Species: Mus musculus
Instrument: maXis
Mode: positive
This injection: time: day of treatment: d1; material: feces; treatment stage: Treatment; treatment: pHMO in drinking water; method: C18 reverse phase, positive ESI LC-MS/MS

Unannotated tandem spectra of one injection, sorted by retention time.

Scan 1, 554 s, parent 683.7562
major, over 33%: 683.754
minor, up to 8%: 117.083; 133.082; 637.389; 447.262; 667.397; 681.404; 419.238; 609.353; 361.204; 682.052; 360.201; 403.229; 446.257; 337.199; 147.099; 539.267; 417.250; 347.190; 391.216; 366.216; 679.436; 405.228; 454.267; 664.070; 491.252; 425.751; 665.418; 679.909

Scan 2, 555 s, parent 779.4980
major, over 33%: 779.497
moderate, 8 to 33%: 776.474; 776.808; 776.139; 777.144
minor, up to 8%: 777.473; 117.086; 777.806; 491.293; 389.234; 549.337; 727.439; 776.366; 776.935; 723.469; 175.127; 447.273; 721.416; 99.078; 776.045; 313.191; 722.447; 563.348; 777.656; 317.176; 665.403; 433.262; 505.303; 133.078; 390.240; 776.268; 665.449; 775.841; 777.068

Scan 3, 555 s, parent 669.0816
major, over 33%: 669.077
minor, up to 8%: 666.054; 666.385; 133.080; 666.734; 361.204; 389.215; 175.125; 115.070; 388.236; 651.396; 172.100; 623.360; 89.058; 447.274; 319.156; 117.085; 653.377; 407.201; 611.385; 405.228; 477.276; 667.376; 449.251; 419.243; 620.380; 620.050; 476.283

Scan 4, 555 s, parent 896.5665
major, over 33%: 896.565
minor, up to 8%: 117.084; 841.509; 505.314; 133.080; 447.281; 894.038; 99.077; 893.042; 329.174; 177.107; 839.177; 244.152; 825.553; 563.358; 668.399; 436.228; 762.121; 802.974; 812.698; 884.024; 888.005; 233.165; 492.260; 765.473; 831.034; 377.200; 491.294; 179.109; 389.233; 621.390; 378.217; 725.486; 732.087; 806.194

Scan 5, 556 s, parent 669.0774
major, over 33%: 669.076
minor, up to 8%: 667.378; 117.087; 666.053; 133.077; 666.387; 579.342; 144.071; 175.126; 157.115; 361.193; 651.397; 134.081; 505.329; 419.244; 505.304; 454.261; 407.178; 405.224; 99.076; 563.340; 432.751; 609.353; 637.384; 649.060; 389.223; 417.238; 108.080; 377.193; 446.257

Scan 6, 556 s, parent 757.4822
major, over 33%: 757.483
minor, up to 8%: 389.231; 447.272; 117.085; 175.126; 505.306; 755.427; 99.075; 144.070; 173.092; 621.384; 679.431; 331.200; 563.348; 313.185; 698.421; 713.091; 391.235; 711.419; 233.163; 197.107; 712.771; 564.356; 476.270; 448.274; 713.764; 737.471; 741.775; 133.078; 625.341; 755.759; 363.179; 713.422; 87.040

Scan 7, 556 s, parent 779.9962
major, over 33%: 779.995
moderate, 8 to 33%: 776.805; 776.471; 777.139
minor, up to 8%: 776.133; 777.474; 777.815; 117.084; 761.455; 447.271; 778.471; 761.812; 505.307; 666.409; 389.232; 317.176; 563.349; 607.374; 776.667; 776.968; 489.278; 761.943; 778.147; 775.634; 721.449; 233.167; 493.300; 723.110; 448.275; 608.375; 608.843; 331.194

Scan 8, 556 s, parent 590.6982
major, over 33%: 590.696
minor, up to 8%: 588.351; 505.311; 447.273; 389.232; 587.842; 588.101; 117.085; 390.243; 319.162; 313.188; 108.080; 381.220; 157.117; 435.224; 429.260; 497.288; 565.328; 115.066; 445.259; 335.201; 387.216; 588.620; 589.098; 184.878; 391.213; 331.189; 417.249; 255.132

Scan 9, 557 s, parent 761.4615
major, over 33%: 757.985; 758.486; 761.462; 758.986; 757.482
moderate, 8 to 33%: 759.488
minor, up to 8%: 117.086; 759.141; 462.255; 728.960; 449.252; 653.370; 177.106; 758.882; 728.457; 759.791; 637.383; 711.420; 393.187; 713.427; 636.867; 742.116; 367.207; 757.839; 157.117; 713.388; 757.175; 403.221; 476.280; 134.081; 389.214; 713.098; 758.580

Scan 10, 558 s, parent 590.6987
major, over 33%: 590.697
minor, up to 8%: 588.097; 447.273; 389.236; 435.236; 505.316; 564.351; 448.279; 313.182; 563.347; 381.725; 468.280; 391.205; 449.253; 195.115; 273.151; 588.360; 403.207; 519.281; 498.269; 133.084; 493.279; 115.070

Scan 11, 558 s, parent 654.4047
major, over 33%: 654.402
minor, up to 8%: 133.080; 117.084; 651.722; 651.384; 347.186; 175.125; 350.203; 424.249; 447.259; 477.277; 389.236; 625.350; 103.033; 361.205; 419.240; 639.371; 609.344; 449.255; 177.103; 549.339; 99.075; 144.072; 505.312

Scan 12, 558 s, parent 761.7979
major, over 33%: 758.487; 757.985; 761.797; 758.988
moderate, 8 to 33%: 759.490; 757.482
minor, up to 8%: 759.987; 177.104; 759.097; 117.085; 702.090; 728.462; 758.768; 755.836; 418.228; 714.749; 433.234; 669.063; 505.794; 741.429; 469.263; 600.361; 637.386; 534.819; 681.408; 521.297; 707.100; 713.391; 756.560; 144.069; 512.301; 525.295

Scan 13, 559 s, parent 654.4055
major, over 33%: 654.407
minor, up to 8%: 233.164; 447.266; 563.336; 567.306; 519.317; 651.717; 389.229; 133.079; 175.134; 461.263; 505.311; 313.190; 651.388; 381.225; 117.089; 393.193; 439.263; 99.073; 593.369; 349.171; 108.082; 549.366; 417.241; 123.088; 483.273; 549.335

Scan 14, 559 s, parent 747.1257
major, over 33%: 747.126
moderate, 8 to 33%: 389.234; 505.316; 563.354; 447.274; 117.086; 175.125
minor, up to 8%: 621.392; 679.433; 331.197; 448.276; 115.071; 737.471; 622.392; 99.076; 564.352; 390.237; 313.185; 186.115; 233.166; 545.338; 371.223; 503.301; 329.182; 157.116; 255.146; 291.200; 487.307; 197.109; 677.407; 744.099; 693.431; 387.219; 688.443; 680.431; 719.466

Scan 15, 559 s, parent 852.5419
major, over 33%: 852.543
minor, up to 8%: 563.359; 347.184; 405.231; 505.312; 753.472; 115.074; 186.115; 157.117; 695.417; 117.086; 637.385; 579.341; 249.167; 811.512; 521.308; 679.426; 87.056; 850.567; 157.093; 796.527; 737.477; 309.217; 133.079; 718.105; 419.240; 463.266; 429.269; 506.313

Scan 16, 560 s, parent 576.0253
major, over 33%: 576.023
minor, up to 8%: 563.355; 389.235; 117.086; 186.115; 447.278; 463.268; 347.190; 504.304; 388.227; 446.260; 313.191; 333.176; 391.217; 133.083; 505.312; 275.130; 175.127; 392.217; 331.197; 108.084

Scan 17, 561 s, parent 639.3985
major, over 33%: 639.397
minor, up to 8%: 447.273; 117.087; 563.349; 389.236; 621.393; 483.287; 523.285; 637.037; 593.362; 637.393; 133.083; 429.264; 623.860; 465.245; 636.901; 505.311; 357.208; 363.187; 477.285; 175.126; 407.206; 482.290; 637.678; 454.257

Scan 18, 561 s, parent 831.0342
major, over 33%: 831.034
minor, up to 8%: 117.085; 115.072; 829.516; 767.479; 535.331; 234.171; 563.349; 230.136; 554.339; 419.245; 147.096; 172.101; 593.367; 811.166; 215.144; 505.311; 680.439; 709.445; 389.238; 710.454; 506.316; 99.075; 478.288; 186.112; 447.274; 732.451; 651.420; 175.124; 762.157; 157.099; 811.766; 822.062; 429.264; 205.134

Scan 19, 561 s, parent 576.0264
major, over 33%: 576.025
moderate, 8 to 33%: 505.319; 117.086; 447.273
minor, up to 8%: 389.229; 373.221; 409.253; 545.345; 375.176; 563.362; 344.180; 313.188; 574.371; 184.882; 504.800; 561.353; 175.124; 463.271; 431.248; 433.260; 553.773; 388.227; 503.293; 530.405; 391.204

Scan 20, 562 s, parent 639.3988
major, over 33%: 639.397
minor, up to 8%: 389.235; 505.309; 117.086; 563.352; 396.228; 89.057; 133.081; 115.073; 621.397; 313.186; 624.629; 425.248; 512.304; 636.714; 624.381; 345.194; 637.401; 483.297; 175.125; 581.334; 564.361; 506.319; 405.233; 447.273; 407.211; 624.875; 523.291; 403.219; 635.888

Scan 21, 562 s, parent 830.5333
major, over 33%: 830.533
minor, up to 8%: 810.492; 810.824; 233.161; 389.240; 709.433; 505.319; 117.086; 175.124; 651.402; 535.325; 186.116; 810.167; 593.360; 621.396; 429.269; 447.273; 477.283; 99.076; 622.407; 771.135; 795.517; 445.253; 826.528; 828.927; 87.039; 419.245; 313.186; 767.489; 829.003; 496.312; 732.118

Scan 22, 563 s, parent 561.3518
major, over 33%: 561.352
moderate, 8 to 33%: 184.882
minor, up to 8%: 559.356; 395.236; 313.186; 389.233; 433.248; 302.120; 405.228; 415.242; 447.264; 242.836; 505.318; 221.001; 359.862; 398.878; 473.303; 441.910; 303.168; 373.218; 364.876; 444.262; 337.168

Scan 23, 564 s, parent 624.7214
major, over 33%: 624.722
moderate, 8 to 33%: 622.003
minor, up to 8%: 623.009; 117.086; 539.980; 377.197; 447.270; 389.235; 175.127; 505.310; 433.250; 563.354; 557.992; 115.070; 432.248; 403.234; 622.699; 108.079; 477.971; 455.961; 413.962; 519.308; 429.269; 621.390; 537.310; 87.044

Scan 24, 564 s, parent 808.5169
major, over 33%: 808.518
minor, up to 8%: 175.127; 117.086; 115.068; 389.237; 433.257; 233.164; 717.773; 99.076; 197.109; 607.378; 783.492; 505.309; 805.477; 622.391; 447.274; 144.076; 621.389; 208.123; 317.180; 605.355; 177.104; 723.448; 718.777; 186.119; 353.193; 166.082; 206.132; 108.080; 549.334; 717.435; 418.734; 563.350; 763.442; 157.114; 679.427

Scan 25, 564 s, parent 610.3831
major, over 33%: 610.379
minor, up to 8%: 447.274; 551.319; 389.234; 607.354; 87.040; 157.114; 405.228; 377.197; 505.312; 410.239; 313.186; 331.197; 506.307; 175.126; 233.163; 446.244; 433.266; 291.204; 361.204; 381.213; 435.243; 184.882; 115.070; 497.302; 117.085; 118.087; 319.159; 439.253; 520.302

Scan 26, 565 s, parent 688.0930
major, over 33%: 688.090
minor, up to 8%: 685.735; 639.725; 651.397; 685.406; 449.248; 133.079; 639.397; 405.227; 537.298; 593.357; 347.188; 417.249; 151.085; 87.039; 89.055; 640.063; 609.351; 345.201; 505.275; 381.220; 686.083; 333.171; 108.081; 363.179; 319.158; 565.339; 507.288; 447.245; 421.218

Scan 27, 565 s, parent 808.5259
major, over 33%: 808.527
minor, up to 8%: 389.239; 491.302; 505.318; 375.225; 549.347; 781.495; 805.165; 433.264; 766.805; 175.129; 115.070; 665.425; 99.076; 117.086; 766.144; 447.278; 666.420; 679.437; 723.464; 317.179; 177.108; 749.116; 157.114; 621.396; 795.524; 186.117; 233.164; 680.449; 717.772; 550.344; 751.146

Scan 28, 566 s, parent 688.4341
major, over 33%: 688.434
minor, up to 8%: 133.083; 117.087; 686.416; 177.105; 115.071; 403.238; 577.357; 686.083; 507.293; 347.192; 639.742; 609.363; 405.237; 505.309; 479.260; 685.416; 391.219; 374.214; 395.240; 537.298; 175.128; 685.746; 407.208; 639.424; 359.208

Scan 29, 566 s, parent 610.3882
major, over 33%: 610.387
minor, up to 8%: 175.126; 389.238; 381.222; 563.360; 447.278; 391.218; 591.856; 468.279; 493.285; 233.167; 234.174; 505.309; 526.328; 87.044; 99.080; 319.159; 449.263; 157.116; 371.236; 565.337; 607.698; 313.191

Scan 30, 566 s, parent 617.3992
major, over 33%: 447.279; 351.209; 117.086; 389.241; 615.051; 433.265; 461.280; 432.256; 615.382; 377.208; 133.081; 563.360; 432.759; 380.230; 505.322; 490.296; 577.349; 548.338; 151.084; 506.319; 255.151; 378.210; 319.167; 374.214; 438.276; 609.363
moderate, 8 to 33%: 99.076; 313.189; 519.317; 261.122; 449.285; 375.220; 503.295; 403.230; 177.106; 287.155
